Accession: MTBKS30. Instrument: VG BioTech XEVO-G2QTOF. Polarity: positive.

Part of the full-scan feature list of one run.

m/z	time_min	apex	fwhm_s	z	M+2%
133.059	7.12	1.5e2	3	-	-
158.003	7.12	5.0e2	4	-	-
186.957	7.12	2.1e2	3	-	-
147.931	7.12	1.9e2	4	-	-
169.975	7.12	1.8e2	5	-	-
130.967	7.12	2.9e2	1	-	-
141.982	7.12	1.2e2	7	-	-
147.076	7.13	2.0e2	7	-	-
130.008	7.13	3.7e2	7	-	-
148.059	7.13	1.7e2	4	-	-
393.312	7.14	1.3e2	2	-	-
185.151	7.14	2.2e2	7	-	-
295.226	7.14	2.1e2	2	-	-
587.196	7.14	1.7e2	5	-	-
90.510	7.14	1.6e2	5	-	-
195.995	7.14	1.4e2	2	-	-
154.990	7.14	1.3e2	3	-	-
481.231	7.15	2.1e2	2	-	-
199.174	7.15	2.0e2	6	-	-
139.990	7.15	1.9e2	1	-	-
293.211	7.15	1.7e2	3	-	-
541.208	7.15	2.9e2	3	-	-
160.097	7.15	1.8e2	3	-	-
171.151	7.15	1.6e2	2	-	-
200.237	7.15	1.3e2	2	-	-
167.145	7.16	1.8e2	3	-	-
199.987	7.16	1.6e2	8	-	-
481.212	7.17	1.7e2	3	-	-
547.196	7.17	1.2e2	3	-	-
531.191	7.18	1.6e2	2	-	-
147.930	7.19	2.1e2	1	-	-
530.186	7.20	2.9e2	2	-	-
199.170	7.20	2.6e2	2	-	-
527.195	7.21	1.9e2	3	-	-
113.017	7.21	1.8e2	3	-	-
509.183	7.21	1.7e2	5	-	-
133.060	7.21	1.9e2	1	-	-
112.519	7.22	2.1e2	2	-	-
590.204	7.22	1.9e2	1	-	-
156.986	7.22	1.3e2	1	-	-
186.960	7.22	1.2e2	1	-	-
149.131	7.22	1.9e2	6	-	-
509.182	7.23	1.7e2	1	-	-
160.099	7.23	1.4e2	1	-	-
523.202	7.23	2.4e2	2	1	-
130.967	7.23	2.2e2	2	-	-
451.250	7.23	1.4e2	3	-	-
214.251	7.23	1.2e2	6	-	-
529.201	7.24	1.7e2	3	-	-
527.189	7.24	1.3e2	4	-	-
523.209	7.25	2.7e2	4	-	-
530.313	7.25	2.6e2	2	-	-
128.951	7.25	2.1e2	4	-	-
149.135	7.25	1.3e2	4	-	-
507.218	7.25	1.2e2	4	-	-
156.992	7.26	1.7e2	7	-	-
90.506	7.28	4.4e2	6	-	-
111.521	7.28	4.3e2	8	-	-
251.140	7.28	2.7e2	3	-	-
139.989	7.29	2.4e2	7	-	-
171.150	7.29	1.7e2	3	-	-
182.960	7.29	1.5e2	4	-	-
163.036	7.29	1.2e2	4	-	-
186.984	7.29	2.1e2	4	-	-
190.959	7.29	1.6e2	4	-	-
149.936	7.29	1.4e2	3	-	-
293.217	7.29	1.4e2	3	-	-
251.198	7.29	1.9e2	4	-	-
199.171	7.29	1.8e2	4	-	-
468.237	7.29	1.5e2	2	-	-
523.274	7.30	2.0e2	1	-	-
153.127	7.30	1.2e2	3	-	-
110.020	7.30	2.6e2	5	-	-
169.977	7.30	1.9e2	5	-	-
131.531	7.30	1.6e2	2	-	-
143.037	7.30	1.2e2	14	-	-
441.296	7.31	2.2e2	3	-	-
167.143	7.31	2.1e2	4	-	-
204.142	7.31	1.5e2	1	-	-
149.133	7.31	1.3e2	2	-	-
228.266	7.31	1.6e2	3	-	-
253.211	7.31	1.5e2	2	-	-
199.991	7.31	1.4e2	2	-	-
182.965	7.31	1.5e2	2	-	-
188.960	7.32	1.9e2	5	-	-
537.187	7.32	3.9e2	3	-	-
516.265	7.32	3.6e2	3	-	-
689.365	7.32	2.1e2	3	-	-
182.985	7.32	1.2e2	3	-	-
102.011	7.33	1.4e2	5	-	-
223.987	7.33	1.2e2	2	-	-
130.049	7.34	3.8e2	5	-	-
544.299	7.34	3.4e2	3	-	-
147.932	7.34	1.4e2	6	-	-
184.985	7.34	5.5e2	11	-	-
516.252	7.34	4.2e2	2	-	-
441.302	7.34	1.9e2	4	-	-
544.281	7.35	2.8e2	4	-	-
500.219	7.35	2.1e2	2	-	-
527.189	7.35	1.4e2	3	-	-
